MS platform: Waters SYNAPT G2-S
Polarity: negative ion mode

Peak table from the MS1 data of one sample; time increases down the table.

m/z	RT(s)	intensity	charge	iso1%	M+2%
439.019	84	8.3e2	-	-	-
206.049	84	7.8e2	-	-	-
231.099	84	6.9e2	-	-	-
481.069	84	6.9e2	-	-	-
100.076	84	6.0e2	-	-	-
326.052	85	5.2e3	-	-	-
144.066	85	3.7e3	-	-	-
535.169	85	3.4e3	-	-	-
202.018	85	1.7e3	-	-	-
241.047	85	1.7e3	-	-	-
663.135	85	1.3e3	-	-	-
338.052	85	1.1e3	-	-	-
323.098	85	1.1e3	-	-	-
311.136	85	1.0e3	-	-	-
291.018	85	9.2e2	-	-	-
402.052	85	7.8e2	-	-	-
183.031	85	3.9e2	-	-	-
131.035	85	3.8e2	-	-	-
249.008	85	3.8e2	-	-	-
200.093	86	2.6e3	-	-	-
278.070	86	2.1e3	-	-	-
432.127	86	1.5e3	-	-	-
145.050	86	1.4e3	-	-	-
301.103	86	1.1e3	-	-	-
188.092	86	1.1e3	-	-	-
367.034	86	1.1e3	-	-	-
493.083	86	8.6e2	-	-	-
417.105	86	8.0e2	-	-	-
469.545	86	5.4e2	2	77	-
339.058	86	5.0e2	-	-	-
230.067	86	4.8e2	-	-	-
716.229	86	4.6e2	-	-	-
513.071	86	3.8e2	-	-	-
240.098	86	3.7e2	-	-	-
170.046	87	5.7e3	-	-	-
250.039	87	3.5e3	-	-	-
126.056	87	3.2e3	-	-	-
210.038	87	2.5e3	-	-	-
108.045	87	2.1e3	-	-	-
334.114	87	2.0e3	-	-	-
141.055	87	1.4e3	-	-	-
188.057	87	1.3e3	-	-	-
327.131	87	1.1e3	-	-	-
238.076	87	1.0e3	-	-	-
332.088	87	9.8e2	-	-	-
429.126	87	9.7e2	-	-	-
344.041	87	9.1e2	-	-	-
192.023	87	7.7e2	-	-	-
116.035	88	4.6e3	-	-	-
205.072	88	3.9e3	-	-	-
344.099	88	3.9e3	-	-	-
340.068	88	2.8e3	-	-	-
290.088	88	2.6e3	-	-	-
246.007	88	2.5e3	-	-	-
232.029	88	2.5e3	-	-	-
409.125	88	2.3e3	-	-	-
241.083	88	2.2e3	-	-	-
172.097	88	1.8e3	-	-	-
259.093	88	1.2e3	-	-	-
398.146	88	1.2e3	-	-	-
187.061	88	1.1e3	-	-	-
345.141	88	1.0e3	-	-	-
233.012	88	8.1e2	-	-	-
197.093	88	5.9e2	-	-	-
300.073	88	5.4e2	-	-	-
125.024	90	5.3e3	-	-	-
245.061	90	3.3e3	-	-	-
305.045	90	2.6e3	-	-	-
299.078	90	2.4e3	-	-	-
341.088	90	1.8e3	-	-	-
286.093	90	1.7e3	-	-	-
276.109	90	1.7e3	-	-	-
147.066	90	1.3e3	-	-	-
519.100	90	9.6e2	1	37	-
387.093	90	9.5e2	-	-	-
353.109	90	6.4e2	-	-	-
317.049	90	6.2e2	-	-	-
340.050	90	5.1e2	-	-	-
485.093	91	1.8e3	-	-	-
262.002	91	1.7e3	-	-	-
227.067	91	7.1e2	-	-	-
153.019	91	4.7e2	-	-	-
282.970	91	4.1e2	-	-	-
274.987	91	3.9e2	-	-	-
213.088	92	4.8e3	-	-	-
265.093	92	4.8e3	1	17	-
120.012	92	3.3e3	-	-	-
145.098	92	2.4e3	-	-	-
364.119	92	2.2e3	-	-	-
219.077	92	2.2e3	-	-	-
157.077	92	1.8e3	-	-	-
179.035	92	1.7e3	-	-	-
369.140	92	1.6e3	-	-	-
248.024	92	1.4e3	-	-	-
279.000	92	1.3e3	-	-	-
224.963	92	1.2e3	-	-	-
208.989	92	1.1e3	-	-	-
155.034	92	1.0e3	-	-	-
203.056	92	7.4e2	-	-	-
500.570	92	7.1e2	-	-	-
